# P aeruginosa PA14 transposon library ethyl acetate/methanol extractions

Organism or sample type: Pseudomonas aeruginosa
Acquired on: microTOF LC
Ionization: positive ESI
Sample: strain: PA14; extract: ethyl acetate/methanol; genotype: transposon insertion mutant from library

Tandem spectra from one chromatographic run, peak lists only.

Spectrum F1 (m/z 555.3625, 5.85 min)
(104.0293, 0.06) | (153.1229, 0.08) | (169.0457, 0.16) | (184.1639, 0.07) | (187.0574, 0.11) | (199.0817, 0.05) | (202.1150, 0.06) | (211.1309, 1.00) |
(212.1312, 0.26) | (213.1356, 0.06) | (229.1389, 0.08) | (239.1643, 0.23) | (240.1756, 0.12) | (273.1425, 0.09) | (274.1443, 0.08) | (289.2163, 0.07) |
(293.1756, 0.05) | (297.1728, 0.06) | (309.1585, 0.05) | (340.3669, 0.06) | (346.0157, 0.10) | (354.3293, 0.07) | (355.1696, 0.05) | (357.1875, 0.86) |
(358.1902, 0.24) | (359.1932, 0.12) | (385.2168, 0.25) | (386.2119, 0.04) | (398.1913, 0.05) | (409.2949, 0.67) | (410.3000, 0.26) | (411.3063, 0.16) |
(426.2708, 0.05) | (443.2689, 0.06) | (491.3140, 0.09) | (529.6149, 0.09)

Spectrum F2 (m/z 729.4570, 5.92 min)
(137.0589, 0.15) | (169.0464, 0.12) | (170.0506, 0.13) | (201.0011, 0.15) | (239.1573, 0.32) | (240.1677, 0.10) | (243.1273, 0.11) | (257.0978, 0.15) |
(315.1001, 1.00) | (316.1071, 0.21) | (333.1127, 0.23) | (335.9859, 0.15) | (363.1894, 0.12) | (385.2260, 0.14) | (386.2229, 0.10) | (399.2205, 0.15) |
(430.4642, 0.15) | (437.3137, 0.68) | (438.3234, 0.32) | (473.2412, 0.12) | (531.2794, 0.21) | (532.2756, 0.25) | (544.6658, 0.12) | (559.3141, 0.10) |
(565.2579, 0.12) | (577.5015, 0.11) | (583.3710, 0.37) | (584.3843, 0.11) | (589.5223, 0.13) | (651.5923, 0.15)

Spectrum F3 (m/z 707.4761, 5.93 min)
(83.0579, 0.05) | (97.1011, 0.13) | (99.1150, 0.06) | (101.0535, 0.05) | (107.0870, 0.04) | (112.0843, 0.05) | (121.1056, 0.06) | (127.0335, 0.05) |
(147.0628, 0.05) | (148.0616, 0.07) | (153.1336, 0.09) | (163.1459, 0.28) | (171.1380, 0.08) | (179.0693, 0.04) | (181.1590, 0.70) | (182.1597, 0.10) |
(191.1745, 0.05) | (199.1681, 1.00) | (200.1672, 0.15) | (201.0767, 0.05) | (202.0661, 0.04) | (209.1949, 0.04) | (213.0752, 0.09) | (217.1809, 0.11) |
(227.1998, 0.12) | (239.0926, 0.10) | (258.2130, 0.05) | (263.2253, 0.04) | (275.1175, 0.07) | (344.3799, 0.08) | (374.2907, 0.05) | (378.2901, 0.05) |
(380.2831, 0.06) | (497.2639, 0.04) | (533.9341, 0.05) | (703.0920, 0.05)

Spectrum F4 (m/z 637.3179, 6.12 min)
(83.0418, 0.10) | (141.0882, 0.07) | (148.1241, 0.19) | (163.0186, 0.11) | (175.0131, 0.20) | (189.1535, 0.06) | (239.0483, 0.12) | (250.0847, 0.07) |
(260.1841, 0.06) | (260.9917, 0.08) | (276.1634, 0.09) | (286.1779, 0.08) | (296.3269, 0.07) | (319.0198, 0.08) | (331.1440, 0.07) | (337.0291, 0.57) |
(338.0433, 0.07) | (355.1572, 0.08) | (380.2951, 0.08) | (384.1723, 0.08) | (393.0862, 0.28) | (397.2500, 0.07) | (411.9686, 0.08) | (413.0561, 0.08) |
(437.1832, 0.07) | (449.1472, 0.05) | (469.1196, 0.14) | (470.1139, 0.15) | (525.1823, 0.39) | (526.1850, 0.08) | (538.4374, 0.08) | (581.2458, 1.00) |
(582.2510, 0.15) | (583.2463, 0.06) | (633.6427, 0.08)

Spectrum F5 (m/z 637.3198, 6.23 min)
(83.0507, 0.03) | (91.0581, 0.04) | (141.0733, 0.05) | (147.1198, 0.12) | (148.1243, 0.03) | (159.0796, 0.03) | (161.1362, 0.04) | (163.0130, 0.04) |
(175.0162, 0.03) | (192.1020, 0.02) | (197.1438, 0.02) | (227.0500, 0.05) | (239.0488, 0.10) | (254.9944, 0.03) | (257.0580, 0.03) | (291.2471, 0.03) |
(295.1158, 0.03) | (313.1100, 0.03) | (337.0240, 0.60) | (338.0354, 0.03) | (345.0797, 0.03) | (351.1808, 0.04) | (393.0880, 0.44) | (394.0805, 0.07) |
(456.5183, 0.04) | (469.1219, 0.11) | (513.2266, 0.03) | (525.1794, 0.63) | (526.1857, 0.15) | (580.3875, 0.03) | (581.1094, 0.02) | (581.2440, 1.00) |
(582.2433, 0.18) | (583.2567, 0.07) | (589.8234, 0.03) | (633.4352, 0.02)

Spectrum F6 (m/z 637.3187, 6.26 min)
(83.0535, 0.06) | (83.0942, 0.08) | (147.1171, 0.38) | (148.1260, 0.08) | (151.0320, 0.06) | (161.1280, 0.07) | (175.0124, 0.05) | (227.0632, 0.07) |
(239.0542, 0.18) | (240.0570, 0.04) | (243.9340, 0.05) | (260.9869, 0.28) | (261.9971, 0.07) | (286.1782, 0.06) | (287.1711, 0.05) | (291.7693, 0.08) |
(295.1086, 0.10) | (296.3272, 0.06) | (301.1306, 0.06) | (337.0239, 0.96) | (338.0233, 0.11) | (341.2655, 0.11) | (367.1861, 0.08) | (393.0897, 0.68) |
(413.0565, 0.05) | (414.0676, 0.07) | (469.1337, 0.16) | (486.5500, 0.08) | (525.1770, 0.62) | (525.3547, 0.06) | (526.1903, 0.07) | (581.2448, 1.00) |
(581.6537, 0.07) | (582.2479, 0.25) | (632.2963, 0.07) | (637.3111, 0.17)

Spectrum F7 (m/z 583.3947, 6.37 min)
(95.0893, 0.14) | (187.0600, 0.17) | (188.0589, 0.27) | (199.1530, 0.20) | (211.1388, 0.20) | (239.1647, 1.00) | (249.1576, 0.28) | (257.1287, 0.23) |
(267.2012, 0.15) | (270.1999, 0.24) | (286.1889, 0.12) | (296.1946, 0.23) | (298.2166, 0.14) | (301.1407, 0.18) | (303.2016, 0.29) | (358.2021, 0.21) |
(368.3498, 0.45) | (385.2174, 0.83) | (387.2260, 0.23) | (398.2662, 0.18) | (413.2526, 0.19) | (414.2349, 0.24) | (437.3183, 0.74) | (439.3307, 0.17) |
(481.3602, 0.27)

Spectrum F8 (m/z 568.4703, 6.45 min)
(83.0884, 0.09) | (95.0776, 0.09) | (121.1061, 0.12) | (125.0875, 0.20) | (129.0970, 0.10) | (135.1335, 0.05) | (143.1147, 0.08) | (154.1262, 0.06) |
(168.1532, 0.09) | (171.1253, 0.09) | (178.1671, 0.08) | (191.1754, 0.08) | (195.1709, 0.08) | (247.2405, 0.07) | (260.2050, 0.10) | (261.0694, 0.07) |
(264.0544, 0.07) | (265.2519, 0.18) | (269.0391, 0.08) | (272.2058, 0.09) | (282.2132, 0.07) | (284.1762, 0.06) | (284.2621, 0.07) | (292.1942, 0.09) |
(294.0635, 1.00) | (295.0695, 0.16) | (296.0859, 0.07) | (311.2895, 0.37) | (318.3375, 0.05) | (328.3203, 0.08) | (339.0907, 0.09) | (368.3520, 0.90) |
(369.3543, 0.13) | (394.3676, 0.12) | (529.4976, 0.06) | (551.3231, 0.07)

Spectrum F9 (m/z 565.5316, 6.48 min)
(81.0697, 0.14) | (97.1016, 0.18) | (135.1188, 0.12) | (139.1118, 0.10) | (140.1210, 0.10) | (149.1268, 0.07) | (171.1504, 0.11) | (177.1646, 0.07) |
(191.1843, 0.07) | (247.2506, 0.25) | (248.2438, 0.08) | (265.0658, 0.10) | (265.2574, 0.43) | (266.0673, 0.10) | (266.2653, 0.09) | (267.0772, 0.10) |
(267.2751, 0.10) | (284.3052, 0.19) | (294.0633, 1.00) | (295.0676, 0.32) | (305.2707, 0.09) | (311.2933, 0.12) | (339.2725, 0.08) | (368.3545, 0.57) |
(389.2370, 0.11) | (394.3594, 0.08) | (505.8168, 0.14) | (524.2784, 0.05) | (529.4978, 0.09) | (563.3737, 0.13)

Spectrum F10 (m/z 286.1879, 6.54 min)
(89.9945, 0.06) | (101.0344, 0.10) | (109.0551, 0.08) | (126.1516, 0.07) | (128.0487, 0.07) | (147.0704, 0.19) | (156.0787, 0.08) | (158.0678, 0.06) |
(168.0867, 0.08) | (171.1416, 0.06) | (173.0816, 0.05) | (174.0568, 0.06) | (175.0606, 0.79) | (176.0714, 0.06) | (177.0708, 0.12) | (183.0665, 0.06) |
(184.0754, 0.09) | (186.0565, 1.00) | (187.0552, 0.12) | (188.0686, 0.27) | (189.0832, 0.07) | (193.8902, 0.04) | (200.0627, 0.08) | (201.0738, 0.07) |
(202.0841, 0.07) | (212.1127, 0.05) | (214.0805, 0.09) | (214.2159, 0.07) | (228.1590, 0.08) | (240.1355, 0.05) | (270.1792, 0.05) | (273.2156, 0.07) |
(284.3000, 0.11)

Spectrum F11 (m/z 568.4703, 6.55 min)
(128.1064, 0.11) | (174.0557, 0.10) | (210.0845, 0.09) | (226.9475, 0.06) | (236.7889, 0.15) | (265.2462, 0.10) | (270.1897, 0.07) | (272.1946, 0.13) |
(286.1720, 0.14) | (288.1976, 0.07) | (299.1973, 0.11) | (302.1927, 0.08) | (304.1794, 0.06) | (311.2931, 0.27) | (312.1913, 0.06) | (312.2960, 0.06) |
(329.3221, 0.08) | (368.3532, 1.00) | (369.3595, 0.28) | (437.7827, 0.06) | (565.3891, 0.06) | (566.3596, 0.08)

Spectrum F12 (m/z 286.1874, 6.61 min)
(115.0596, 0.06) | (121.1057, 0.05) | (130.0616, 0.05) | (132.0463, 0.08) | (133.0517, 0.05) | (146.0578, 0.28) | (147.0554, 0.06) | (158.0623, 0.06) |
(162.0513, 0.04) | (172.0766, 0.11) | (174.0559, 0.06) | (175.0619, 0.51) | (186.0547, 1.00) | (187.0628, 0.05) | (188.0745, 0.08) | (189.0769, 0.08) |
(192.0571, 0.04) | (200.0716, 0.13) | (201.0646, 0.04) | (202.0872, 0.14) | (214.0851, 0.05) | (228.1107, 0.04) | (284.2031, 0.04) | (284.2918, 0.31)

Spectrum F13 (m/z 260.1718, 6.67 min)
(105.0329, 0.08) | (133.0589, 0.10) | (146.0640, 0.18) | (147.0690, 0.33) | (162.0518, 0.15) | (175.0644, 1.00) | (188.0683, 0.40) | (258.1494, 0.15)

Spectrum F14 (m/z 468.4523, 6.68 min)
(81.0731, 0.05) | (102.0946, 0.09) | (128.1500, 0.05) | (163.1491, 0.05) | (172.1190, 0.05) | (232.1339, 0.06) | (311.2941, 0.46) | (312.3007, 0.13) |
(313.2968, 0.07) | (319.2253, 0.05) | (328.3351, 0.07) | (329.3143, 0.05) | (368.3546, 1.00) | (369.3569, 0.05) | (425.2713, 0.05) | (466.4456, 0.05)

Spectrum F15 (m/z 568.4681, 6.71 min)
(102.0945, 0.07) | (123.1205, 0.09) | (168.0126, 0.15) | (183.0927, 0.12) | (211.0891, 0.10) | (226.9767, 0.09) | (234.2166, 0.08) | (275.1159, 0.08) |
(286.1834, 0.11) | (298.1513, 0.13) | (299.2199, 0.10) | (308.8334, 0.08) | (311.2920, 0.34) | (328.3200, 0.10) | (368.0254, 0.05) | (368.0992, 0.12) |
(368.3518, 1.00) | (369.3629, 0.46) | (394.3716, 0.11) | (395.3849, 0.09) | (520.2679, 0.08) | (524.2885, 0.12) | (525.3544, 0.07) | (526.3630, 0.07) |
(552.3408, 0.12) | (568.4653, 0.28)

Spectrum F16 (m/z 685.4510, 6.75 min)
(202.1046, 0.78) | (286.1764, 1.00) | (328.0756, 0.78) | (351.2501, 0.72) | (370.2805, 0.97) | (479.2772, 0.78) | (504.6671, 0.97) | (683.4048, 0.59)

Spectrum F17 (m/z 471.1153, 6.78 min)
(67.0521, 0.13) | (102.0903, 0.10) | (116.0531, 0.20) | (124.1195, 0.11) | (128.1441, 0.05) | (172.1172, 1.00) | (173.1235, 0.09) | (174.1229, 0.08) |
(211.0927, 0.07) | (285.2509, 0.08) | (286.0324, 0.04) | (287.0408, 0.09) | (311.2967, 0.50) | (312.2873, 0.10) | (328.3217, 0.29) | (329.3250, 0.07) |
(354.3283, 0.08) | (355.3249, 0.06) | (368.3539, 0.74) | (369.3546, 0.24) | (370.3642, 0.13) | (407.2850, 0.06) | (412.3775, 0.06) | (451.1262, 0.07) |
(468.4406, 0.21) | (469.3436, 0.06) | (469.4501, 0.14) | (471.1083, 0.13)

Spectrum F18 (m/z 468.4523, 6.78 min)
(116.0531, 0.17) | (123.1202, 0.06) | (137.0889, 0.09) | (172.1374, 0.06) | (184.1720, 0.05) | (259.1463, 0.08) | (276.0783, 0.06) | (286.0266, 0.06) |
(311.2905, 0.66) | (312.2966, 0.06) | (328.3255, 0.06) | (329.3712, 0.05) | (354.3523, 0.06) | (368.3502, 1.00) | (369.3561, 0.21) | (427.2968, 0.05) |
(452.2641, 0.05) | (457.7571, 0.05)

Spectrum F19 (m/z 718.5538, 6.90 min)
(83.0826, 0.12) | (111.1218, 0.08) | (121.0991, 0.11) | (123.1205, 0.07) | (127.1490, 0.10) | (135.1187, 0.13) | (138.1361, 0.07) | (152.1621, 0.06) |
(153.1346, 0.07) | (163.1409, 0.15) | (164.0050, 0.07) | (219.2083, 0.08) | (237.2211, 0.06) | (238.2334, 0.08) | (239.2380, 0.10) | (240.2348, 0.07) |
(265.2565, 0.24) | (266.2583, 0.12) | (280.2618, 0.07) | (281.2716, 0.08) | (282.2799, 0.20) | (308.3044, 0.16) | (309.3042, 0.07) | (312.2978, 0.10) |
(339.2953, 0.13) | (349.2839, 0.10) | (371.1665, 0.06) | (379.3033, 0.06) | (405.2817, 0.07) | (575.5038, 1.00) | (576.4989, 0.55) | (577.5203, 0.71) |
(578.5191, 0.18) | (579.5466, 0.13) | (607.4100, 0.07) | (716.9540, 0.08)

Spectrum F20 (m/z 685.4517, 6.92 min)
(227.1979, 0.61) | (317.0312, 0.73) | (355.3021, 0.47) | (357.9744, 0.49) | (384.1481, 0.54) | (385.1482, 0.64) | (439.2306, 0.51) | (440.1971, 0.59) |
(495.2642, 0.69) | (496.2831, 0.71) | (552.3325, 1.00) | (553.3223, 0.78) | (608.4000, 0.61) | (672.1257, 0.61)

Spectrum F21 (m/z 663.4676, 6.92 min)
(158.9109, 0.02) | (211.0656, 0.03) | (251.0538, 0.03) | (289.0106, 0.02) | (293.1540, 0.02) | (307.1153, 0.06) | (327.0739, 0.09) | (328.0755, 0.03) |
(329.0832, 0.04) | (334.0226, 0.02) | (363.1645, 0.05) | (383.1379, 0.38) | (384.1478, 0.05) | (385.1482, 0.02) | (439.2022, 0.49) | (440.2078, 0.15) |
(441.2451, 0.03) | (457.2133, 0.02) | (463.3535, 0.02) | (495.2673, 1.00) | (496.2671, 0.28) | (497.2701, 0.07) | (537.3002, 0.02) | (551.3275, 0.64) |
(552.3298, 0.20) | (553.3439, 0.05) | (577.3359, 0.02) | (607.3914, 0.29) | (608.3987, 0.05) | (609.4012, 0.04)

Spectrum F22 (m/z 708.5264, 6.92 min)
(75.1040, 0.04) | (158.9993, 0.05) | (177.0629, 0.06) | (331.2027, 0.05) | (369.1433, 0.06) | (376.3177, 0.12) | (380.0613, 0.07) | (383.1380, 0.14) |
(384.1458, 0.05) | (385.1482, 0.12) | (413.0310, 0.05) | (439.2035, 0.35) | (440.2180, 0.08) | (441.2093, 0.08) | (442.1963, 0.07) | (454.2877, 0.05) |
(495.2668, 1.00) | (496.2687, 0.17) | (497.2745, 0.04) | (529.6153, 0.05) | (540.1111, 0.05) | (551.3260, 0.95) | (552.3248, 0.30) | (553.3350, 0.07) |
(607.2527, 0.04) | (607.3932, 0.72) | (608.3983, 0.36) | (609.4075, 0.05) | (663.4554, 0.34) | (664.4743, 0.09) | (665.5551, 0.05)

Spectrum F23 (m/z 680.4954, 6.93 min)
(147.1176, 0.05) | (212.1783, 0.04) | (221.2327, 0.04) | (327.1204, 0.04) | (328.0895, 0.05) | (337.1920, 0.06) | (383.1409, 0.25) | (384.9231, 0.05) |
(439.2024, 0.70) | (440.1978, 0.19) | (492.0493, 0.08) | (495.2696, 1.00) | (496.2667, 0.28) | (497.2581, 0.07) | (551.3297, 0.55) | (552.3411, 0.16) |
(552.6731, 0.03) | (553.3307, 0.09) | (607.3960, 0.36) | (608.4046, 0.39) | (609.4160, 0.03) | (663.4636, 0.21) | (664.4563, 0.07) | (665.5020, 0.05) |
(666.4695, 0.06) | (678.4531, 0.04)

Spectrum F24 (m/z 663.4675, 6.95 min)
(132.0833, 0.02) | (147.1184, 0.02) | (223.0470, 0.02) | (235.8389, 0.03) | (251.0413, 0.02) | (296.3710, 0.02) | (307.1055, 0.03) | (327.0784, 0.08) |
(328.0813, 0.03) | (363.1747, 0.03) | (383.1418, 0.31) | (384.1432, 0.07) | (385.1508, 0.02) | (439.2018, 0.57) | (440.2081, 0.17) | (471.9681, 0.03) |
(495.2650, 1.00) | (496.2701, 0.16) | (551.3314, 0.56) | (552.3350, 0.21) | (553.3306, 0.04) | (558.1085, 0.03) | (596.9966, 0.03) | (607.3895, 0.23) |
(608.3901, 0.08) | (609.3926, 0.04)

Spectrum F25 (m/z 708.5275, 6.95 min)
(277.2239, 0.07) | (307.0943, 0.08) | (312.1919, 0.06) | (327.0880, 0.06) | (339.1961, 0.05) | (358.0584, 0.06) | (376.3267, 0.08) | (383.1372, 0.16) |
(384.1302, 0.03) | (439.2048, 0.55) | (440.1959, 0.14) | (441.2003, 0.06) | (495.2629, 1.00) | (496.2726, 0.35) | (497.2727, 0.10) | (551.3342, 0.75) |
(551.7959, 0.06) | (552.3474, 0.10) | (553.3497, 0.08) | (565.4811, 0.06) | (607.3878, 0.66) | (608.3993, 0.15) | (609.4138, 0.10) | (643.2746, 0.04) |
(654.1843, 0.06) | (663.4512, 0.50) | (664.4589, 0.24) | (665.4614, 0.12)

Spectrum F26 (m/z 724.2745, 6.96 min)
(495.2589, 0.03) | (551.3317, 0.04) | (607.3971, 0.04) | (667.1973, 0.02) | (683.2307, 0.29) | (684.2369, 0.10) | (685.2335, 0.12) | (685.4366, 1.00) |
(686.2324, 0.03) | (686.4407, 0.25)

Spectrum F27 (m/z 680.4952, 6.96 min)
(147.0247, 0.07) | (177.0712, 0.08) | (236.1718, 0.06) | (275.1794, 0.06) | (288.1982, 0.05) | (300.2242, 0.06) | (307.0996, 0.07) | (328.0776, 0.05) |
(347.8082, 0.06) | (383.1403, 0.28) | (384.1548, 0.05) | (436.6835, 0.04) | (439.2003, 0.53) | (440.2047, 0.13) | (441.1967, 0.06) | (453.1195, 0.07) |
(495.2631, 0.90) | (496.1172, 0.03) | (496.2677, 0.51) | (497.2951, 0.08) | (509.1838, 0.06) | (551.3294, 1.00) | (552.3281, 0.26) | (553.3522, 0.05) |
(554.3202, 0.06) | (562.6049, 0.09) | (565.2179, 0.07) | (607.3869, 0.71) | (608.3941, 0.36) | (609.3950, 0.06) | (610.4025, 0.06) | (614.5038, 0.05) |
(642.9675, 0.10) | (643.2955, 0.11) | (663.4472, 0.32) | (664.4637, 0.18)

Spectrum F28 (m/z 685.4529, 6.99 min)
(226.9578, 0.06) | (338.1642, 0.05) | (375.2120, 0.05) | (383.1243, 0.05) | (421.2325, 0.04) | (441.2104, 0.05) | (481.0685, 0.08) | (496.2664, 0.07) |
(497.2592, 0.06) | (523.0056, 0.05) | (551.3234, 0.05) | (552.3487, 0.07) | (553.3411, 0.08) | (607.3832, 0.05) | (609.3892, 0.09) | (639.4656, 0.04) |
(643.2943, 1.00) | (644.2957, 0.27) | (645.2961, 0.09) | (661.3063, 0.04) | (664.4545, 0.07) | (683.2307, 0.10)

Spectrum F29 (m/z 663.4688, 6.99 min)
(147.1199, 0.05) | (251.0469, 0.06) | (282.2669, 0.02) | (307.1064, 0.05) | (327.0807, 0.11) | (328.0779, 0.02) | (383.1426, 0.35) | (384.1437, 0.09) |
(419.2724, 0.02) | (425.4029, 0.03) | (439.2055, 0.46) | (440.2073, 0.19) | (441.2003, 0.04) | (457.2109, 0.04) | (495.2679, 1.00) | (496.2708, 0.23) |
(497.2757, 0.06) | (535.2484, 0.02) | (551.3297, 0.79) | (552.3336, 0.37) | (553.3277, 0.09) | (607.3934, 0.29) | (608.3972, 0.11) | (609.3877, 0.04) |
(661.4323, 0.03)

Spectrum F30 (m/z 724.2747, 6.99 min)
(359.0533, 0.03) | (439.2069, 0.04) | (495.2698, 0.04) | (496.2764, 0.03) | (551.3313, 0.04) | (552.3494, 0.02) | (607.4001, 0.03) | (667.2081, 0.05) |
(669.1940, 0.04) | (683.2343, 0.20) | (684.2360, 0.07) | (685.2343, 0.10) | (685.4395, 1.00) | (686.2363, 0.03) | (686.4421, 0.41) | (687.4453, 0.03)
